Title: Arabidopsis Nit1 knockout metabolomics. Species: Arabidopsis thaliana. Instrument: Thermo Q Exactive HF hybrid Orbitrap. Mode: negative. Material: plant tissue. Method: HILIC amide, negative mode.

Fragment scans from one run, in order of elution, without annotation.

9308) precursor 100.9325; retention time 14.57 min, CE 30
 Peak m/z      Int.
  53.8969         1
  71.0126         1
  73.0282         2
  90.9519         1
 100.9324       100

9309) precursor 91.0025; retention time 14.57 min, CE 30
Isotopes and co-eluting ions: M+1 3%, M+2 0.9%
 Peak m/z      Int.
  63.6893        86
  67.9197       100
  68.8214        93

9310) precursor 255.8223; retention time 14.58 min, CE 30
 Peak m/z      Int.
 219.8452       100
 255.8224         5

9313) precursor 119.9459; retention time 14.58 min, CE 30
 Peak m/z      Int.
  61.9871       100
 119.9453         2

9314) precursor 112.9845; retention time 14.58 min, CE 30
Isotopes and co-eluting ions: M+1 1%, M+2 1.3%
 Peak m/z      Int.
  68.9946       100
  75.3673        63
  98.2595        67
  98.4346        64

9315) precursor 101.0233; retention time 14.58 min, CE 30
 Peak m/z      Int.
  59.0126        66
  73.0282       100
  77.0496        71

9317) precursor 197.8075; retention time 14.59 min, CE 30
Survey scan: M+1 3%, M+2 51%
 Peak m/z      Int.
  61.9869         5
 160.8414        31
 162.8384        91
 197.8076       100

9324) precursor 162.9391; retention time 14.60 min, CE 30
 Peak m/z      Int.
  61.9871       100
 116.9192         7

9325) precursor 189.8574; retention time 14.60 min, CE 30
 Peak m/z      Int.
  61.9871        20
 143.8643       100
 161.8749        48
 189.8578        15

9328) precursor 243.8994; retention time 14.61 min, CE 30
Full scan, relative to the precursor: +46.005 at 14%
 Peak m/z      Int.
  61.9871       100
 197.9064        43
 216.7634         3
 216.7854         3
 243.8997        47

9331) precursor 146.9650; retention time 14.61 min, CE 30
 Peak m/z      Int.
  61.9871       100

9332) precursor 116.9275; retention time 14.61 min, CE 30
 Peak m/z      Int.
  60.9394         1
  73.0286         1
  99.9247        16
 116.9275       100

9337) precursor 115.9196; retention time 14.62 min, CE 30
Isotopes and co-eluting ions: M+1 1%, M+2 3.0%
 Peak m/z      Int.
 103.9869        14
 115.9192       100

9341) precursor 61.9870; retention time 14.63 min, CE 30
 Peak m/z      Int.
  61.9870       100

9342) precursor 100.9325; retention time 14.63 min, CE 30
 Peak m/z      Int.
  59.0125         1
  62.0327         1
  73.0281         2
  98.0256         1
 100.9324       100

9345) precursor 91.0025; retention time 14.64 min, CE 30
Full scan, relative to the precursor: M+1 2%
 Peak m/z      Int.
  55.9984       100
  79.8169        97

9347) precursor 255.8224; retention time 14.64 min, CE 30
 Peak m/z      Int.
 217.8492         2
 219.8453       100
 255.8231         5

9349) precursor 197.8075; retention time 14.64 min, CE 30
 Peak m/z      Int.
  61.9870         6
 153.8987         3
 160.8412        30
 162.8383        82
 197.8076       100

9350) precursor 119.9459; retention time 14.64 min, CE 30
 Peak m/z      Int.
  61.9871       100

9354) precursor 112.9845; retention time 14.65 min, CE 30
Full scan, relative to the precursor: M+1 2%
 Peak m/z      Int.
  68.9949       100
  69.4689        61
  71.8748        65
  82.9566        69
  88.0958        64
  88.6676        58
  95.4219        61
 100.7761        71

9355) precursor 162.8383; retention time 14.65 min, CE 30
 Peak m/z      Int.
  61.9871       100
 116.9194         8
 162.8384        77

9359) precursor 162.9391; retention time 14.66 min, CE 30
 Peak m/z      Int.
  61.9871       100
 116.9198         7

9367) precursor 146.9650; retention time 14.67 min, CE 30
 Peak m/z      Int.
  61.9871       100

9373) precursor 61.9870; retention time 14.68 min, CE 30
 Peak m/z      Int.
  61.9870       100

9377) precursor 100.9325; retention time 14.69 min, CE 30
 Peak m/z      Int.
  59.0126         1
  73.0283         2
 100.9324       100

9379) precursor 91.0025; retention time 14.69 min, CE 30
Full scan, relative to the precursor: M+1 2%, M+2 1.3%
 Peak m/z      Int.
  67.3609        85
  69.0530        88
  71.1185       100
  75.0104        86
  79.5867        83

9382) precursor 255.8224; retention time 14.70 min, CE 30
 Peak m/z      Int.
 219.8453       100
 255.8232         5

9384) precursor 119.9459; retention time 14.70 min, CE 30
 Peak m/z      Int.
  61.9871       100
  75.9957         2
 119.9455         2

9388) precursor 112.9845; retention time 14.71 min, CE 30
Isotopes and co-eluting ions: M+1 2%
 Peak m/z      Int.
  51.2326        25
  54.2243        21
  63.2882        34
  63.2918        27
  68.9947       100

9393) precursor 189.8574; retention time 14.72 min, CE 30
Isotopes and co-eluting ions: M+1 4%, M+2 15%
 Peak m/z      Int.
  61.9871        23
 143.8644       100
 161.8750        47
 189.8584        16
